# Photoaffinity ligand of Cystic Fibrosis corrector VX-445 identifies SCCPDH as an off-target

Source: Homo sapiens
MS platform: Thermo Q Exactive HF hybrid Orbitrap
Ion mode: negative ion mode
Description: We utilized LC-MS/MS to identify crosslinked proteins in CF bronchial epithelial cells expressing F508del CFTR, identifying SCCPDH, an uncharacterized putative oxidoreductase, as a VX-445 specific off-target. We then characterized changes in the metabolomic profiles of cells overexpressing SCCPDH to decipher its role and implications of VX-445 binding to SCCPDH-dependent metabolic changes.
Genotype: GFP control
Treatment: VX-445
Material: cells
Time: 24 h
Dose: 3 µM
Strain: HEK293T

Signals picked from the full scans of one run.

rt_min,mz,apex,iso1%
4.84,571.290,3.2e4,-
4.84,387.026,3.1e4,-
4.84,286.996,2.4e4,-
4.84,154.088,1.5e5,9
4.84,409.217,6.2e4,-
4.84,235.003,4.8e4,-
4.84,351.005,3.9e4,-
4.84,401.213,2.2e4,-
4.84,235.000,2.1e4,-
4.84,319.002,3.6e4,-
4.84,268.110,3.3e4,-
4.84,337.029,2.9e4,-
4.84,415.021,2.7e4,-
4.84,269.006,2.2e4,-
4.84,202.993,2.1e4,-
4.85,106.040,8.0e4,-
4.85,147.044,6.2e4,-
4.85,273.017,4.4e4,-
4.85,162.982,2.4e4,-
4.85,116.928,9.9e4,-
4.85,232.932,4.2e4,-
4.85,258.110,2.7e4,-
4.85,229.048,2.5e4,-
4.85,249.019,2.5e4,-
4.85,127.000,2.4e4,-
4.85,236.999,2.3e4,-
4.85,363.029,2.3e4,-
4.86,146.987,4.2e4,-
4.86,172.957,2.9e4,-
4.86,185.006,2.8e4,-
4.86,223.020,2.5e4,-
4.86,197.003,2.3e4,-
4.86,389.006,2.2e4,-
4.86,440.998,2.2e4,-
4.86,144.991,5.8e4,-
4.86,259.001,5.5e4,-
4.86,333.018,2.8e4,-
4.86,413.026,2.6e4,-
4.86,501.036,2.2e4,-
4.86,335.014,2.2e4,-
4.87,359.056,1.7e5,-
4.87,232.059,6.3e4,-
4.87,349.013,3.9e4,-
4.87,162.998,3.3e4,-
4.87,368.999,3.1e4,-
4.87,132.990,2.2e4,-
4.88,172.117,4.1e4,-
4.88,423.007,3.2e4,-
4.88,179.056,3.0e4,-
4.88,190.993,2.2e4,-
4.88,355.020,4.1e4,-
4.88,145.014,3.0e4,-
4.88,447.027,2.5e4,-
4.88,159.029,2.2e4,-
4.88,341.004,4.8e4,-
4.88,152.996,4.2e4,-
4.88,352.185,3.7e4,-
4.88,172.126,3.5e4,-
4.88,257.100,2.5e4,-
4.88,469.200,2.1e4,-
4.89,308.097,4.0e4,-
4.89,383.015,2.9e4,-
4.89,301.012,2.8e4,-
4.89,142.992,2.3e4,-
4.89,217.029,2.1e4,-
4.89,241.113,3.2e4,-
4.89,469.029,2.7e4,-
4.90,176.998,4.0e4,-
4.90,269.055,2.7e4,-
4.90,483.009,2.4e4,-
4.90,160.841,7.8e4,-
4.90,162.838,6.9e4,-
4.90,215.033,5.8e4,-
4.90,297.995,2.7e4,-
4.90,230.080,2.4e4,-
4.90,445.176,2.2e4,-
4.91,318.052,2.4e4,-
4.92,320.998,2.4e4,-
4.92,154.062,9.6e4,-
4.92,242.078,2.7e4,-
4.93,283.001,2.2e4,-
4.94,219.070,2.6e4,-
4.95,164.835,2.4e4,-
4.95,106.041,2.3e4,-
4.95,481.013,2.3e4,-
4.96,276.018,2.7e4,-
4.97,109.040,2.7e4,-
4.98,114.019,1.1e5,-
4.98,399.010,3.1e4,-
4.99,176.044,1.4e5,8
4.99,285.001,4.4e4,-
4.99,131.090,2.7e4,-
4.99,418.996,2.2e4,-
4.99,513.019,2.1e4,-
4.99,156.030,7.3e4,-
5.00,112.040,7.8e4,-
5.00,252.994,3.8e4,-
5.00,132.029,2.9e4,-
5.00,499.004,2.1e4,-
5.01,114.019,1.3e5,-
